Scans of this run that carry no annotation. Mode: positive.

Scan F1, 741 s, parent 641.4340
INTENSE (above 33% of base peak): m/z 177.110; 304.173; 305.287; 529.338; 601.006; 612.432; 624.564; 626.761
MODERATE (8-33%): m/z 133.090; 205.144; 213.166; 261.144; 265.184; 312.324; 350.718; 376.340; 415.263; 440.397; 469.919; 501.334; 512.550; 527.264; 529.298; 564.532; 582.444; 582.476; 605.428; 624.635

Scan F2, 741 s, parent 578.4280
INTENSE (above 33% of base peak): m/z 145.105; 157.129; 191.139; 204.946; 225.064; 264.089; 271.167; 275.206; 292.200; 300.180; 301.072; 301.090; 315.168; 353.108; 361.298; 364.228; 381.042; 444.356; 447.293; 448.227; 462.979; 463.187; 467.196; 473.335; 491.359; 510.328; 533.391; 562.842

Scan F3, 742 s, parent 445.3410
INTENSE (above 33% of base peak): m/z 405.302; 445.341
MODERATE (8-33%): m/z 67.054; 79.054; 88.018; 118.072; 135.115; 149.065; 177.133; 197.079; 205.197; 218.091; 259.028; 260.214; 283.205; 333.192; 337.222; 341.011; 341.076; 362.023; 364.321; 370.081; 374.666; 387.244; 399.152; 401.176; 405.262; 411.266

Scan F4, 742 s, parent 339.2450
INTENSE (above 33% of base peak): m/z 95.084; 109.101; 123.117; 144.014; 237.153; 296.232; 298.304; 321.121
MODERATE (8-33%): m/z 81.079; 123.112; 135.125; 145.021; 147.110; 159.087; 169.106; 177.159; 177.169; 191.189; 195.088; 199.136; 203.044; 214.147; 215.120; 235.040; 242.153; 293.190; 307.222; 308.143

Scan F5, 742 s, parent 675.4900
INTENSE (above 33% of base peak): m/z 165.137; 203.152; 297.215; 331.214; 385.260; 405.307; 472.272; 473.106; 497.323; 540.748; 560.453; 587.497; 612.414; 636.226
MODERATE (8-33%): m/z 256.206; 273.192; 307.158; 309.244; 374.055; 420.148; 421.199; 436.288; 517.400; 578.426; 585.265; 625.067; 634.424; 635.383

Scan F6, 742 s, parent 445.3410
INTENSE (above 33% of base peak): m/z 81.065; 100.114; 107.975; 109.105; 123.041; 123.128; 159.007; 166.056; 167.075; 175.113; 230.987; 239.136; 263.179; 265.150; 269.184; 312.158; 316.056; 330.322; 341.027; 342.029; 347.325; 358.303; 382.349; 404.206; 404.314; 405.222; 405.279; 427.401

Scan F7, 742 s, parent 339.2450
INTENSE (above 33% of base peak): m/z 95.085; 107.088; 123.121; 130.129; 147.095; 183.115; 187.126; 238.171; 257.281; 293.217; 322.253
MODERATE (8-33%): m/z 79.055; 121.100; 124.966; 138.087; 143.086; 145.101; 164.091; 176.107; 201.086; 213.083; 224.148; 250.047; 251.206; 254.194; 256.273; 257.256; 309.161

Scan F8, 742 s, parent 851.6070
INTENSE (above 33% of base peak): m/z 851.608
FAINT (below 8%): m/z 286.255; 315.153; 366.286; 403.207; 474.339; 481.684; 523.234; 523.471; 524.400; 527.334; 538.544; 558.132; 600.978; 633.315; 700.471; 711.337; 721.447; 726.417; 735.950; 766.395; 768.146; 769.039; 770.960; 794.510; 809.578; 829.826; 847.278

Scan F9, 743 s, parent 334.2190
INTENSE (above 33% of base peak): m/z 109.107; 121.101; 145.100; 149.128; 156.175; 163.062; 167.035; 194.197; 238.122; 264.174; 266.121; 277.187; 278.182; 292.210
MODERATE (8-33%): m/z 128.109; 147.111; 149.039; 155.127; 163.147; 180.142; 197.125; 207.125; 224.145; 241.145; 265.174; 274.236; 279.188; 291.156

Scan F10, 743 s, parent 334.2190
INTENSE (above 33% of base peak): m/z 149.052; 158.098; 211.107; 264.176; 265.181; 278.193
MODERATE (8-33%): m/z 59.017; 77.038; 92.060; 119.076; 121.076; 154.085; 158.081; 158.091; 162.111; 164.938; 191.079; 194.096; 196.121; 203.030; 217.201; 223.145; 225.159; 277.101; 278.219; 281.237; 290.195; 316.230

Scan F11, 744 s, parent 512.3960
INTENSE (above 33% of base peak): m/z 471.236; 471.333; 471.353; 472.349
MODERATE (8-33%): m/z 313.226; 314.227; 375.313; 471.263; 476.399
FAINT (below 8%): m/z 82.071; 96.929; 133.055; 142.941; 159.116; 163.042; 184.010; 232.179; 307.236; 313.154; 351.155; 360.250; 373.272; 444.227; 452.380; 471.387; 472.238; 472.400; 495.218

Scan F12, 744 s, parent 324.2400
INTENSE (above 33% of base peak): m/z 111.119; 151.117; 163.156; 184.110; 186.078; 212.145; 238.173; 251.097; 283.265; 284.113; 307.240; 324.238
MODERATE (8-33%): m/z 88.079; 93.032; 102.090; 162.038; 173.076; 185.107; 216.163; 220.142; 235.168; 237.029; 237.152; 282.292; 284.286; 285.114; 298.144; 310.206

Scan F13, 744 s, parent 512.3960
INTENSE (above 33% of base peak): m/z 471.238; 471.343
MODERATE (8-33%): m/z 313.234; 472.237; 472.347
FAINT (below 8%): m/z 89.067; 95.092; 107.969; 133.087; 156.104; 159.123; 313.221; 318.854; 356.090; 369.202; 411.381; 454.412; 467.359; 494.391; 495.239

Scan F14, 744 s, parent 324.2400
INTENSE (above 33% of base peak): m/z 226.166; 264.204; 283.265; 285.109
MODERATE (8-33%): m/z 92.060; 95.086; 123.117; 132.029; 137.059; 156.019; 165.057; 197.038; 201.164; 211.135; 212.156; 224.138; 226.095; 239.169; 242.258; 250.967; 253.157; 266.208; 267.204; 282.118; 283.047; 283.056; 304.257; 307.217

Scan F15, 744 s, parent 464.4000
INTENSE (above 33% of base peak): m/z 341.200; 423.261; 423.278
MODERATE (8-33%): m/z 109.105; 138.096; 142.971; 144.989; 155.045; 156.986; 159.002; 170.996; 173.015; 201.037; 243.076; 339.298; 379.204; 384.345; 423.341; 424.272
FAINT (below 8%): m/z 97.057; 156.979; 167.031; 225.045; 261.047; 270.157; 405.344; 424.129; 424.361

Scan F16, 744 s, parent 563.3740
INTENSE (above 33% of base peak): m/z 101.063; 147.142; 185.137; 187.071; 215.111; 217.154; 251.120; 252.134; 323.053; 356.234; 367.706; 422.372; 434.299; 439.816; 441.801; 441.825; 465.373; 495.309; 499.205; 523.399; 544.466
MODERATE (8-33%): m/z 95.085; 108.096; 117.069; 177.164; 237.157; 395.219; 482.834

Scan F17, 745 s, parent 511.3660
INTENSE (above 33% of base peak): m/z 471.236; 471.347
MODERATE (8-33%): m/z 493.377
FAINT (below 8%): m/z 313.237; 472.250; 472.359; 494.391

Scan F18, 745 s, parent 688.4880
INTENSE (above 33% of base peak): m/z 227.122; 227.131; 397.217; 415.236; 483.372; 653.466; 654.464
MODERATE (8-33%): m/z 171.112; 224.063; 241.141; 245.145; 313.268; 397.235; 398.227; 465.359; 484.370; 485.380; 495.074; 507.214; 517.300; 529.006; 541.370; 620.391; 653.441; 688.484
FAINT (below 8%): m/z 151.146; 241.149; 467.016

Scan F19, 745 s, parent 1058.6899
INTENSE (above 33% of base peak): m/z 1058.700
MODERATE (8-33%): m/z 572.036
FAINT (below 8%): m/z 497.361; 643.632; 682.360; 791.630; 814.357; 844.611; 861.618; 877.272; 884.893; 898.502; 923.541; 939.268; 981.534; 1013.378; 1015.334; 1018.023; 1018.525; 1052.976

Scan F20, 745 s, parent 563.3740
INTENSE (above 33% of base peak): m/z 441.807
MODERATE (8-33%): m/z 90.987; 217.011; 217.200; 223.992; 267.115; 269.099; 279.128; 313.287; 335.223; 369.305; 381.146; 385.083; 435.356; 441.786; 449.328; 455.307; 467.698; 491.168; 496.421; 499.293; 501.465; 504.410; 510.491; 510.568; 523.359; 545.402; 546.427

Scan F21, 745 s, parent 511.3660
INTENSE (above 33% of base peak): m/z 471.235
MODERATE (8-33%): m/z 471.348; 493.378
FAINT (below 8%): m/z 472.243; 494.385

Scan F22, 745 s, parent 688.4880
INTENSE (above 33% of base peak): m/z 227.125; 397.221; 415.230; 483.367; 653.470; 654.472
MODERATE (8-33%): m/z 83.088; 171.097; 171.105; 227.136; 398.226; 416.252; 653.447; 661.422; 688.484
FAINT (below 8%): m/z 95.087; 245.146; 313.281; 375.298; 441.239; 484.393; 519.393; 556.878; 568.383; 630.392; 643.379; 647.485; 648.569

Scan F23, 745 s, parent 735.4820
INTENSE (above 33% of base peak): m/z 166.100; 551.259; 566.146; 595.509; 735.489
MODERATE (8-33%): m/z 117.096; 164.007; 251.085; 252.141; 283.074; 296.123; 301.205; 324.010; 337.225; 382.194; 454.773; 467.354; 520.390; 521.801; 580.039; 600.225; 605.428; 662.455; 690.588; 693.487; 695.475; 718.551; 719.428

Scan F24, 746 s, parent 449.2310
INTENSE (above 33% of base peak): m/z 369.300; 370.304; 409.254
MODERATE (8-33%): m/z 166.097; 367.315; 409.272
FAINT (below 8%): m/z 127.150; 136.046; 143.085; 173.086; 201.067; 230.088; 235.965; 255.076; 287.108; 309.170; 324.997; 325.201; 352.195; 361.282; 367.203; 370.284; 381.213; 387.181; 391.310; 409.214; 431.282; 432.289

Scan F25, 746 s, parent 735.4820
INTENSE (above 33% of base peak): m/z 735.477
MODERATE (8-33%): m/z 100.113; 117.094; 259.179; 322.348; 352.226; 425.214; 436.990; 484.883; 512.893; 555.241; 581.342; 635.310; 655.353; 668.357
FAINT (below 8%): m/z 115.073; 393.288; 401.273; 417.194; 423.053; 436.082; 491.352; 506.965; 533.362; 627.503; 636.461; 647.102; 697.468

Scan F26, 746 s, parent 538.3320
INTENSE (above 33% of base peak): m/z 283.290; 293.189; 313.154; 358.228; 391.365; 413.336; 418.326; 467.389; 471.233; 471.250; 497.363
MODERATE (8-33%): m/z 81.069; 108.080; 125.095; 133.092; 138.094; 153.103; 176.120; 187.049; 222.759; 233.089; 305.148; 333.257; 407.084; 414.761; 445.070; 520.312; 521.406

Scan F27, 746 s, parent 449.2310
INTENSE (above 33% of base peak): m/z 369.297; 409.253
MODERATE (8-33%): m/z 364.976; 370.317; 407.356; 408.263
FAINT (below 8%): m/z 89.058; 105.033; 141.091; 179.110; 219.133; 221.119; 228.274; 237.155; 265.189; 287.274; 292.276; 305.159; 338.982; 351.283; 367.104; 368.316; 376.242; 387.342; 389.366; 406.341; 408.240; 432.379

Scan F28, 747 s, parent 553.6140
INTENSE (above 33% of base peak): m/z 107.966; 142.086; 235.102; 236.136; 261.119; 264.853; 283.035; 300.352; 318.303; 327.215; 337.121; 394.228; 419.196; 425.164; 431.231; 466.379; 472.356; 487.334; 507.263; 507.280; 507.351; 513.310; 513.341; 517.433; 518.422; 526.313; 530.346; 551.456

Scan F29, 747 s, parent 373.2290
INTENSE (above 33% of base peak): m/z 81.072; 95.090; 109.103; 131.085; 145.096; 161.054; 161.133; 175.039; 175.061; 177.078; 203.088; 229.014; 258.138; 290.826; 299.182; 355.248; 356.251
MODERATE (8-33%): m/z 69.070; 97.067; 160.037; 177.069; 189.065; 205.111; 231.128; 260.204; 341.246; 355.193; 366.343

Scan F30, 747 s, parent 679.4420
INTENSE (above 33% of base peak): m/z 679.447
MODERATE (8-33%): m/z 185.117; 257.083; 261.221; 363.145; 367.114; 469.791; 485.274; 577.269
FAINT (below 8%): m/z 117.095; 149.032; 173.090; 211.134; 233.168; 297.116; 306.177; 367.204; 379.201; 379.261; 419.306; 435.750; 539.456; 617.545; 626.436; 642.515

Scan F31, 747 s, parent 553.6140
INTENSE (above 33% of base peak): m/z 95.096; 198.859; 212.103; 536.494
MODERATE (8-33%): m/z 71.084; 101.062; 133.090; 210.149; 210.160; 236.974; 250.148; 315.248; 322.217; 322.920; 353.186; 389.273; 395.216; 456.515; 459.318; 471.282; 472.427; 489.372; 492.116; 495.110; 509.333; 527.312; 536.376; 536.450

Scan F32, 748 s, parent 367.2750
INTENSE (above 33% of base peak): m/z 326.344
MODERATE (8-33%): m/z 256.267
FAINT (below 8%): m/z 81.068; 81.073; 95.086; 105.068; 109.105; 115.061; 116.104; 135.111; 135.121; 138.136; 172.211; 177.124; 187.138; 191.180; 203.150; 204.967; 207.209; 248.050; 252.123; 266.113; 285.101; 296.182; 298.270; 321.267; 327.351; 327.404

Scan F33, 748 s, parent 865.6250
INTENSE (above 33% of base peak): m/z 865.624
MODERATE (8-33%): m/z 266.190
FAINT (below 8%): m/z 131.070; 559.152; 602.965; 611.320; 765.381; 780.551; 780.655; 784.973; 794.401; 806.950; 824.978; 831.017; 831.124; 835.822; 851.922

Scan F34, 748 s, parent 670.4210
INTENSE (above 33% of base peak): m/z 335.190; 351.249; 514.264; 670.430
MODERATE (8-33%): m/z 101.055; 115.082; 169.186; 177.113; 189.049; 227.234; 246.201; 249.170; 271.269; 285.281; 299.815; 334.246; 369.211; 416.234; 433.238; 487.377; 572.433; 582.418; 583.269; 583.363; 598.339; 598.389; 625.202; 632.448

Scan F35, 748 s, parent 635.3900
INTENSE (above 33% of base peak): m/z 133.090; 184.078; 381.259; 390.171; 394.819; 421.078; 422.342; 475.309; 505.360; 549.415; 561.260; 573.518
MODERATE (8-33%): m/z 221.172; 231.099; 243.067; 273.223; 505.344; 546.248; 562.133; 573.380; 594.329; 607.354; 616.668; 618.570

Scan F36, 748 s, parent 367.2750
INTENSE (above 33% of base peak): m/z 326.341
MODERATE (8-33%): m/z 326.360; 327.342
FAINT (below 8%): m/z 81.070; 81.075; 95.086; 109.102; 123.119; 135.114; 165.176; 201.154; 208.220; 229.116; 256.264; 261.258; 270.198; 277.193; 295.142; 318.320

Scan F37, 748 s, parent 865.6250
INTENSE (above 33% of base peak): m/z 865.633
MODERATE (8-33%): m/z 446.950; 483.752; 578.001
FAINT (below 8%): m/z 166.112; 184.074; 271.228; 376.197; 393.269; 424.161; 449.281; 552.498; 581.430; 581.624; 605.240; 623.440; 650.294; 731.940; 753.696; 767.395; 775.523; 798.541; 830.187; 847.504

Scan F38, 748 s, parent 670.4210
INTENSE (above 33% of base peak): m/z 670.427
MODERATE (8-33%): m/z 103.082; 153.986; 169.204; 538.889
FAINT (below 8%): m/z 87.084; 163.118; 168.138; 265.111; 267.224; 267.265; 299.283; 332.224; 367.070; 372.204; 385.197; 422.176; 438.107; 499.343; 503.295; 559.968; 574.324; 579.398; 588.237; 593.329; 619.419; 629.303; 656.064

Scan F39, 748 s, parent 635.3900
INTENSE (above 33% of base peak): m/z 95.090; 165.060; 194.123; 287.238; 432.281; 573.406; 577.386; 591.468; 608.355
MODERATE (8-33%): m/z 166.060; 181.084; 183.065; 184.086; 193.122; 235.129; 250.178; 301.105; 323.195; 367.198; 390.340; 471.226; 538.424; 545.557; 566.427; 576.380; 587.473; 607.424; 629.092

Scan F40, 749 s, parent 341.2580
INTENSE (above 33% of base peak): m/z 103.057; 109.112; 141.138; 301.085
MODERATE (8-33%): m/z 80.953; 94.074; 109.105; 115.057; 119.058; 162.129; 165.169; 177.056; 189.086; 197.138; 203.144; 213.172; 231.183; 235.245; 249.743; 258.143; 265.138; 270.219; 291.303; 298.154; 299.311; 301.070; 301.253; 324.259

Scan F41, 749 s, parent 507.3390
INTENSE (above 33% of base peak): m/z 195.100
MODERATE (8-33%): m/z 101.063; 107.030; 236.163; 251.126; 251.155; 261.257; 297.342; 324.184; 338.155; 427.292; 467.313; 471.376; 477.839
FAINT (below 8%): m/z 104.891; 196.102; 219.058; 237.110; 251.099; 284.300; 337.143; 355.768; 377.336; 426.846; 427.248; 453.350; 462.450; 467.297

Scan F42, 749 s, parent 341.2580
INTENSE (above 33% of base peak): m/z 301.081; 341.262
MODERATE (8-33%): m/z 81.074; 83.086; 91.057; 97.100; 97.108; 121.102; 137.133; 145.070; 151.155; 175.117; 176.144; 200.156; 201.077; 209.108; 212.117; 215.155; 218.151; 225.071; 239.081; 269.137; 282.224; 285.266; 295.044; 299.176; 301.058; 325.181

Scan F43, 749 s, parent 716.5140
INTENSE (above 33% of base peak): m/z 522.486; 523.495; 540.508; 541.503
MODERATE (8-33%): m/z 216.193; 253.121; 322.250; 325.331; 522.513; 575.513; 576.523; 657.468; 716.506
FAINT (below 8%): m/z 177.112; 199.151; 307.315; 324.322; 324.332; 401.227; 425.311; 505.525; 541.678; 549.463; 566.304; 576.491; 679.378; 687.396; 708.960

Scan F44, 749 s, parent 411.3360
INTENSE (above 33% of base peak): m/z 355.228
MODERATE (8-33%): m/z 93.074; 95.088; 107.082; 109.106; 119.086; 121.101; 121.109; 123.117; 123.130; 133.098; 135.118; 147.119; 159.120; 161.133; 173.136; 177.165; 189.171; 201.166; 203.183; 313.269; 356.229
FAINT (below 8%): m/z 93.068; 149.130; 213.162; 239.195; 356.242; 393.360

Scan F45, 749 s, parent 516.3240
INTENSE (above 33% of base peak): m/z 247.023; 297.180; 299.194; 309.996; 435.264; 457.342
MODERATE (8-33%): m/z 140.104; 203.033; 217.134; 218.118; 254.969; 268.197; 273.142; 273.180; 314.976; 319.279; 363.170; 385.020; 411.370; 416.275; 430.191; 458.297; 475.309; 487.336; 499.213

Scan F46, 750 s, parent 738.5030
INTENSE (above 33% of base peak): m/z 738.511
FAINT (below 8%): m/z 184.088; 302.204; 311.300; 453.487; 468.978; 486.223; 498.193; 510.234; 562.503; 565.359; 577.213; 583.893; 597.486; 598.507; 600.010; 654.377; 655.285; 656.926; 658.518; 672.276; 680.397; 689.467; 695.485; 696.438; 710.379; 721.459; 725.441

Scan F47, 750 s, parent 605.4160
INTENSE (above 33% of base peak): m/z 104.110; 245.084; 271.119; 297.150; 316.241; 338.351; 390.257; 477.240; 485.404; 487.009; 543.250; 544.000; 548.666; 582.730; 587.482
MODERATE (8-33%): m/z 117.091; 135.115; 251.090; 257.028; 323.188; 349.258; 414.264; 420.051; 438.198; 564.596; 565.209; 575.376; 575.874

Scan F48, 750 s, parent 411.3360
INTENSE (above 33% of base peak): m/z 355.228
MODERATE (8-33%): m/z 95.087; 105.068; 107.086; 109.102; 119.092; 121.101; 123.115; 133.102; 135.119; 147.116; 161.132; 177.158; 177.171; 189.166; 203.178; 215.181; 356.232; 356.249
FAINT (below 8%): m/z 93.070; 95.095; 133.096; 203.189; 204.185; 271.207; 271.242; 315.273; 393.362

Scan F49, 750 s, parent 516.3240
INTENSE (above 33% of base peak): m/z 117.073; 120.987; 121.108; 139.110; 159.127; 178.984; 194.041; 194.058; 199.230; 219.071; 255.169; 265.175; 274.192; 314.016; 323.118; 332.124; 357.136; 372.146; 393.348; 415.351; 437.365; 443.332; 455.348; 471.431; 475.311; 475.324; 475.382; 476.343

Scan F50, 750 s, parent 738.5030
INTENSE (above 33% of base peak): m/z 738.510
FAINT (below 8%): m/z 81.030; 315.983; 374.978; 401.199; 401.241; 402.241; 454.388; 486.402; 504.567; 529.359; 551.965; 579.733; 595.030; 597.498; 599.507; 608.973; 629.270; 638.442; 656.370; 675.474; 681.314; 697.483; 702.157; 708.575; 720.297; 721.087; 721.417

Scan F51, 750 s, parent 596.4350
INTENSE (above 33% of base peak): m/z 553.895; 555.364
MODERATE (8-33%): m/z 95.088; 176.140; 177.110; 220.902; 249.899; 252.193; 301.076; 323.173; 327.224; 344.919; 367.204; 388.847; 393.263; 442.326; 447.372; 467.200; 479.108; 479.259; 481.311; 491.355; 522.262; 523.291; 555.042; 560.564; 561.417; 578.452

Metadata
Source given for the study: cover crops
Preparation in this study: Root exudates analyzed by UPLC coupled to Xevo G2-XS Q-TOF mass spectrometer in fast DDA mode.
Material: root exudate
Title: CoverCrop RootExudates LCMS/MS DDA
Accession: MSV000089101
